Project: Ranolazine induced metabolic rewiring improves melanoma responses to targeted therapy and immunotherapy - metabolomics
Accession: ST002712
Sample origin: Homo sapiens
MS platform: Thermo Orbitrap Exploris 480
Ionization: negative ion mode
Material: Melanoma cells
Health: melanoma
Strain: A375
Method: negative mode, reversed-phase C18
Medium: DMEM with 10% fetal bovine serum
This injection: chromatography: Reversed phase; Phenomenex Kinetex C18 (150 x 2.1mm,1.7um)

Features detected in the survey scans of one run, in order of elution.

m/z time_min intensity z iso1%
515.282 3.41 1.1e5 - -
776.559 3.41 1.1e5 1 36
281.249 3.41 1.0e5 - -
585.360 3.41 9.6e4 - -
647.306 3.41 9.6e4 - -
293.179 3.41 9.1e4 - -
712.492 3.41 8.2e4 - -
753.548 3.41 7.6e4 - -
65.260 3.41 6.8e4 - -
75.284 3.41 6.4e4 - -
389.325 3.41 6.4e4 - -
720.497 3.41 5.9e4 - -
718.530 3.41 5.8e4 - -
579.358 3.41 5.3e4 - -
446.242 3.41 5.3e4 - -
601.355 3.41 5.3e4 - -
279.127 3.41 4.9e4 - -
653.459 3.41 5.1e5 1 56
863.565 3.41 3.1e5 1 60
393.264 3.41 2.1e5 - -
137.941 3.41 5.2e4 - -
83.025 3.42 6.1e5 - -
417.347 3.42 1.0e5 - -
168.034 3.42 8.2e4 - -
306.201 3.42 7.9e4 - -
172.958 3.42 6.9e4 - -
861.549 3.42 6.7e4 - -
829.522 3.42 6.1e4 - -
227.401 3.42 2.5e5 - -
417.298 3.42 8.5e4 - -
824.647 3.42 8.4e4 - -
411.234 3.42 5.5e4 - -
672.498 3.42 5.3e4 - -
445.239 3.42 1.5e5 - -
418.344 3.42 8.4e4 - -
266.151 3.42 6.2e4 - -
112.986 3.43 6.9e5 - -
160.937 3.43 6.5e4 - -
106.041 3.44 5.4e5 - -
451.337 3.45 1.4e5 - -
395.292 3.45 5.3e4 - -
449.340 3.46 5.7e5 1 26
473.385 3.46 5.1e5 1 27
143.991 3.46 1.5e5 - -
680.478 3.46 1.2e5 - -
535.413 3.46 1.1e5 - -
121.030 3.46 1.0e5 - -
848.666 3.46 7.9e4 - -
137.987 3.46 7.6e4 - -
134.897 3.46 6.7e4 - -
459.369 3.46 6.4e4 - -
171.067 3.48 2.0e5 - -
470.261 3.48 9.0e4 - -
705.571 3.49 1.0e5 - -
389.326 3.49 5.7e4 - -
146.966 3.49 8.9e4 - -
365.247 3.51 4.0e5 - -
704.569 3.51 2.4e5 - -
615.360 3.51 1.4e5 - -
596.348 3.51 1.1e5 1 47
544.450 3.51 1.0e5 - -
446.170 3.51 9.2e4 - -
392.284 3.51 6.5e4 - -
889.580 3.51 6.4e4 - -
681.480 3.51 5.7e4 - -
849.668 3.51 5.3e4 - -
112.986 3.51 6.7e5 - -
135.895 3.51 4.7e5 - -
106.041 3.51 3.0e5 - -
119.947 3.51 1.4e5 - -
157.052 3.51 4.6e5 - -
90.010 3.51 4.5e5 - -
109.041 3.51 3.9e5 - -
159.067 3.51 3.3e5 - -
163.063 3.51 3.3e5 - -
171.067 3.51 2.6e5 - -
66.010 3.51 1.6e5 - -
68.014 3.51 1.4e5 - -
95.025 3.51 1.3e5 - -
173.083 3.51 1.1e5 - -
119.036 3.51 9.3e4 - -
99.020 3.51 6.3e4 - -
96.009 3.52 5.6e4 - -
655.385 3.53 2.7e5 1 38
631.341 3.53 2.4e5 1 37
641.370 3.53 5.1e4 - -
658.360 3.53 6.5e4 1 60
369.301 3.53 6.4e4 - -
114.936 3.53 5.4e4 - -
171.068 3.54 2.3e5 - -
389.326 3.54 6.2e4 - -
302.073 3.54 6.1e4 - -
134.866 3.54 5.3e4 - -
112.986 3.55 6.5e5 - -
134.897 3.55 5.5e4 - -
171.068 3.56 5.9e5 - -
157.052 3.56 5.6e5 - -
180.034 3.56 1.6e5 - -
183.068 3.56 1.5e5 - -
145.052 3.56 1.5e5 - -
173.083 3.56 1.4e5 - -
185.083 3.56 1.1e5 - -
118.970 3.56 1.1e5 - -
121.944 3.56 5.5e4 - -
116.972 3.57 2.8e5 - -
669.298 3.59 5.5e4 - -
367.244 3.60 1.5e5 - -
501.416 3.60 1.4e5 1 38
276.054 3.60 7.9e4 - -
106.041 3.60 5.9e5 - -
431.338 3.60 1.6e5 1 25
227.399 3.60 1.5e5 - -
407.293 3.60 1.5e5 1 25
94.925 3.60 1.2e5 - -
389.326 3.60 6.6e4 - -
121.030 3.61 1.2e5 - -
367.269 3.61 5.2e4 - -
215.033 3.62 5.0e4 - -
419.151 3.63 2.8e5 1 16
477.372 3.63 2.1e5 1 27
137.892 3.63 1.9e5 - -
216.854 3.63 1.7e5 - -
92.928 3.63 1.5e5 - -
256.997 3.63 9.4e4 - -
366.250 3.63 9.3e4 - -
153.869 3.63 9.0e4 - -
161.914 3.64 1.9e5 - -
487.268 3.64 5.5e4 - -
160.938 3.64 8.0e4 - -
345.282 3.64 5.5e4 - -
641.573 3.64 1.7e5 1 51
227.399 3.64 1.7e5 - -
367.270 3.64 5.6e4 - -
383.190 3.64 5.3e4 - -
445.372 3.65 4.3e5 1 28
589.518 3.65 1.8e5 1 46
523.349 3.65 1.7e5 1 36
329.270 3.65 1.5e5 1 19
758.660 3.65 1.5e5 1 27
589.469 3.65 1.4e5 1 49
70.816 3.65 8.2e4 - -
68.174 3.65 6.9e4 - -
368.242 3.65 5.9e4 - -
567.536 3.65 5.8e5 1 40
277.051 3.65 3.5e5 1 7
341.223 3.65 2.7e5 1 18
273.075 3.65 5.3e4 - -
319.241 3.66 5.0e5 1 22
343.171 3.66 4.0e5 - -
159.939 3.66 2.6e5 - -
106.041 3.66 2.5e5 - -
351.252 3.66 1.2e5 - -
757.657 3.66 2.4e5 - -
114.949 3.66 7.1e4 - -
276.058 3.66 5.7e4 - -
132.900 3.67 2.0e5 - -
342.173 3.67 9.3e4 - -
87.009 3.67 4.0e5 - -
159.942 3.67 6.0e4 - -
229.067 3.67 5.8e4 - -
134.897 3.68 6.1e4 - -
156.945 3.68 1.3e5 - -
879.636 3.69 1.1e5 1 50
309.280 3.69 2.2e5 1 22
88.004 3.69 3.1e5 - -
658.360 3.69 1.8e5 1 45
713.300 3.70 2.9e5 1 36
155.866 3.70 6.2e4 - -
65.015 3.71 5.8e5 - -
68.014 3.72 1.1e5 - -
389.325 3.72 5.0e4 - -
114.020 3.73 1.3e5 - -
367.358 3.73 1.2e5 - -
347.094 3.73 7.1e4 - -
87.009 3.73 5.5e5 - -
344.175 3.73 5.3e4 - -
99.926 3.73 1.0e5 - -
351.252 3.74 1.1e5 - -
97.066 3.74 9.0e4 - -
283.275 3.74 5.8e4 - -
210.044 3.75 1.4e5 - -
189.040 3.75 1.1e5 - -
143.035 3.75 1.0e5 - -
329.270 3.75 8.9e4 - -
329.288 3.75 7.0e4 - -
122.976 3.75 5.3e4 - -
255.088 3.75 5.1e4 - -
87.009 3.75 6.1e5 - -
106.041 3.75 4.0e5 - -
171.067 3.75 3.2e5 - -
129.019 3.75 1.8e5 - -
140.986 3.75 1.4e5 - -
100.004 3.75 9.3e4 - -
169.051 3.75 8.9e4 - -
317.124 3.75 7.7e4 - -
201.958 3.75 7.2e4 - -
200.986 3.75 6.5e4 - -
173.046 3.76 6.4e5 1 9
128.035 3.76 5.3e5 - -
103.004 3.76 3.5e5 - -
78.986 3.76 2.5e5 - -
154.966 3.76 2.2e5 - -
165.019 3.76 2.0e5 - -
288.073 3.76 1.7e5 - -
203.056 3.76 1.3e5 - -
243.087 3.76 1.1e5 - -
185.082 3.76 9.8e4 - -
189.077 3.76 9.6e4 - -
215.056 3.76 9.2e4 - -
287.114 3.76 8.8e4 - -
240.077 3.76 8.5e4 - -
231.124 3.76 8.1e4 - -
133.051 3.76 7.7e4 - -
261.098 3.76 7.6e4 - -
271.119 3.76 7.4e4 - -
160.062 3.76 5.4e4 - -
174.887 3.76 5.3e4 - -
317.161 3.76 5.2e4 - -
72.993 3.76 4.4e5 - -
231.087 3.76 2.8e5 - -
168.034 3.76 2.6e5 - -
159.066 3.76 2.6e5 - -
245.103 3.76 2.5e5 - -
101.024 3.76 2.4e5 - -
157.051 3.76 2.2e5 - -
187.061 3.76 1.7e5 - -
175.061 3.76 1.7e5 - -
425.185 3.76 1.6e5 - -
365.164 3.76 1.6e5 - -
273.134 3.76 1.4e5 - -
99.020 3.76 1.4e5 - -
273.098 3.76 1.3e5 - -
152.986 3.76 1.2e5 - -
102.020 3.76 1.0e5 - -
861.550 3.76 9.0e4 - -
217.108 3.76 8.8e4 - -
132.030 3.76 7.8e4 - -
170.007 3.76 7.3e4 - -
557.418 3.76 6.6e4 - -
301.129 3.76 6.5e4 - -
244.083 3.76 6.5e4 - -
259.082 3.76 6.5e4 - -
453.271 3.76 6.4e4 - -
915.596 3.76 6.1e4 - -
306.197 3.76 6.0e4 - -
185.046 3.76 5.3e4 - -
159.041 3.76 5.2e4 - -
761.534 3.77 6.8e5 - -
722.514 3.77 6.4e5 1 59
750.546 3.77 6.2e5 1 46
774.529 3.77 4.5e5 1 46
812.546 3.77 4.2e5 1 42
738.508 3.77 4.1e5 1 51
746.515 3.77 3.9e5 - -
215.093 3.77 3.6e5 - -
740.525 3.77 3.5e5 1 51
473.385 3.77 3.3e5 1 32
375.082 3.77 3.3e5 2 35
714.508 3.77 3.3e5 1 46
299.099 3.77 3.1e5 - -
161.046 3.77 3.0e5 - -
468.136 3.77 2.9e5 - -
138.971 3.77 2.9e5 - -
470.152 3.77 2.8e5 - -
593.373 3.77 2.7e5 1 50
417.341 3.77 2.7e5 1 30
227.400 3.77 2.6e5 - -
131.035 3.77 2.6e5 - -
774.546 3.77 2.6e5 1 66
121.030 3.77 2.4e5 - -
448.112 3.77 2.3e5 2 36
201.077 3.77 2.0e5 - -
758.497 3.77 1.8e5 1 62
87.617 3.77 1.7e5 - -
863.565 3.77 1.7e5 - -
673.482 3.77 1.6e5 - -
217.072 3.77 1.6e5 - -
784.514 3.77 1.6e5 1 43
298.070 3.77 1.5e5 - -
257.103 3.77 1.4e5 - -
776.561 3.77 1.4e5 1 55
259.119 3.77 1.3e5 - -
800.545 3.77 1.3e5 1 49
698.513 3.77 1.2e5 1 34
862.559 3.77 1.2e5 - -
728.524 3.77 1.2e5 1 56
116.035 3.77 1.2e5 - -
832.513 3.77 1.2e5 - -
421.309 3.77 1.1e5 - -
215.051 3.77 1.1e5 - -
772.532 3.77 1.1e5 - -
159.030 3.77 1.0e5 - -
736.530 3.77 9.6e4 - -
403.289 3.77 9.5e4 - -
213.077 3.77 9.4e4 - -
772.512 3.77 9.1e4 - -
170.046 3.77 9.0e4 - -
816.576 3.77 8.8e4 - -
199.061 3.77 8.7e4 - -
229.072 3.77 8.6e4 - -
202.047 3.77 8.4e4 - -
761.954 3.77 8.2e4 - -
243.124 3.77 8.2e4 - -
158.082 3.77 8.2e4 - -
702.509 3.77 7.9e4 - -
850.560 3.77 7.9e4 - -
826.561 3.77 7.8e4 - -
216.063 3.77 7.8e4 - -
913.581 3.77 7.8e4 - -
802.560 3.77 7.7e4 - -
732.482 3.77 7.7e4 - -
817.580 3.77 7.6e4 - -
315.145 3.77 7.6e4 - -
842.592 3.77 7.6e4 - -
240.081 3.77 7.5e4 - -
247.082 3.77 7.2e4 - -
735.519 3.77 7.1e4 - -
82.505 3.77 7.1e4 - -
672.498 3.77 6.9e4 - -
87.728 3.77 6.6e4 - -
746.498 3.77 6.6e4 - -
145.014 3.77 6.5e4 - -
484.131 3.77 6.3e4 - -
570.466 3.77 6.2e4 - -
233.103 3.77 6.2e4 - -
271.228 3.77 6.1e4 - -
247.119 3.77 6.1e4 - -
720.498 3.77 6.0e4 - -
331.177 3.77 5.8e4 - -
721.502 3.77 5.8e4 - -
359.171 3.77 5.8e4 - -
275.114 3.77 5.7e4 - -
201.041 3.77 5.3e4 - -
213.113 3.77 5.2e4 - -
371.138 3.77 4.9e4 - -
308.099 3.77 4.8e5 1 12
403.307 3.77 4.7e5 1 24
701.594 3.77 4.3e5 1 45
160.936 3.77 3.9e5 - -
641.370 3.77 3.1e5 1 56
75.009 3.77 3.1e5 - -
792.556 3.77 3.0e5 1 54
791.542 3.77 2.6e5 - -
173.082 3.77 2.0e5 - -
808.513 3.77 1.6e5 1 48
219.087 3.77 1.6e5 - -
785.670 3.77 1.5e5 1 77
449.295 3.77 1.5e5 - -
229.108 3.77 1.3e5 - -
207.106 3.77 1.3e5 - -
93.001 3.77 1.0e5 - -
833.516 3.77 1.0e5 - -
289.129 3.77 1.0e5 - -
812.970 3.77 9.2e4 - -
227.093 3.77 8.9e4 - -
203.093 3.77 8.8e4 - -
130.957 3.77 8.7e4 - -
199.098 3.77 8.6e4 - -
341.109 3.77 8.0e4 - -
257.140 3.77 7.7e4 - -
99.045 3.77 7.2e4 - -
858.526 3.77 7.0e4 - -
848.543 3.77 7.0e4 - -
798.528 3.77 6.9e4 - -
331.140 3.77 6.8e4 - -
237.098 3.77 6.6e4 - -
329.161 3.77 6.5e4 - -
598.138 3.77 6.0e4 - -
856.511 3.77 5.9e4 - -
547.422 3.77 5.8e4 - -
345.156 3.77 5.4e4 - -
131.071 3.77 5.3e4 - -
245.139 3.77 5.0e4 - -
687.579 3.78 2.9e5 1 42
445.354 3.78 2.8e5 1 28
617.482 3.78 2.6e5 1 43
145.051 3.78 2.4e5 - -
688.492 3.78 1.9e5 1 47
579.358 3.78 1.8e5 1 43
227.398 3.78 1.8e5 - -
467.287 3.78 1.7e5 - -
431.338 3.78 1.6e5 - -
824.544 3.78 1.1e5 1 57
757.915 3.78 1.1e5 2 118
403.325 3.78 1.1e5 - -
100.934 3.78 1.1e5 - -
411.170 3.78 9.5e4 - -
175.080 3.78 7.9e4 - -
377.086 3.78 6.1e4 - -
315.181 3.78 5.4e4 - -
436.283 3.78 3.2e5 1 29
500.278 3.78 9.4e4 - -
241.108 3.78 6.0e4 - -
194.906 3.78 4.1e5 - -
762.533 3.78 2.8e5 1 46
864.576 3.78 2.7e5 1 57
736.512 3.78 2.3e5 1 51
187.098 3.78 1.8e5 - -
890.591 3.78 1.3e5 1 61
208.935 3.78 1.3e5 - -
